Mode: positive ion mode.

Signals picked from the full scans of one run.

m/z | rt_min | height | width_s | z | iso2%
741.205 | 5.31 | 3.1e1 | 5 | - | -
1101.353 | 5.31 | 1.6e1 | 6 | - | -
1023.217 | 5.31 | 1.1e1 | 5 | - | -
955.256 | 5.32 | 6.1e1 | 3 | - | -
584.384 | 5.32 | 3.7e1 | 3 | - | -
690.225 | 5.32 | 1.6e1 | 4 | - | -
1010.239 | 5.32 | 1.1e1 | 5 | - | -
689.210 | 5.33 | 3.3e1 | 4 | - | -
508.122 | 5.34 | 1.9e1 | 5 | - | -
128.952 | 5.34 | 2.6e1 | 7 | - | -
209.157 | 5.35 | 5.4e1 | 3 | - | -
424.131 | 5.35 | 4.6e1 | 5 | - | -
137.098 | 5.35 | 4.4e1 | 4 | - | -
402.250 | 5.35 | 3.5e1 | 4 | - | -
155.003 | 5.35 | 2.2e1 | 4 | - | -
655.217 | 5.35 | 1.8e1 | 4 | - | -
388.168 | 5.35 | 1.8e1 | 4 | - | -
713.231 | 5.35 | 1.8e1 | 8 | - | -
993.303 | 5.36 | 3.1e1 | 4 | - | -
801.243 | 5.37 | 2.6e1 | 5 | - | -
521.236 | 5.37 | 2.0e1 | 6 | - | -
100.509 | 5.38 | 1.4e1 | 30 | - | -
835.267 | 5.39 | 4.3e1 | 5 | - | -
771.231 | 5.39 | 2.8e1 | 5 | - | -
110.018 | 5.39 | 1.4e1 | 6 | - | -
102.093 | 5.39 | 2.6e1 | 8 | - | -
837.250 | 5.39 | 1.8e1 | 4 | - | -
112.018 | 5.40 | 2.5e1 | 6 | - | -
449.113 | 5.40 | 2.3e1 | 3 | - | -
114.975 | 5.40 | 1.2e1 | 5 | - | -
158.005 | 5.41 | 1.4e1 | 8 | - | -
128.955 | 5.44 | 3.5e1 | 12 | - | -
741.223 | 5.45 | 2.5e1 | 6 | - | -
111.988 | 5.45 | 1.1e1 | 6 | - | -
113.967 | 5.45 | 6.2e1 | 44 | - | -
182.985 | 5.46 | 1.8e1 | 4 | - | -
283.157 | 5.48 | 4.8e1 | 4 | - | -
625.195 | 5.48 | 1.3e1 | 5 | - | -
156.977 | 5.48 | 1.2e1 | 3 | - | -
179.071 | 5.48 | 1.2e1 | 7 | - | -
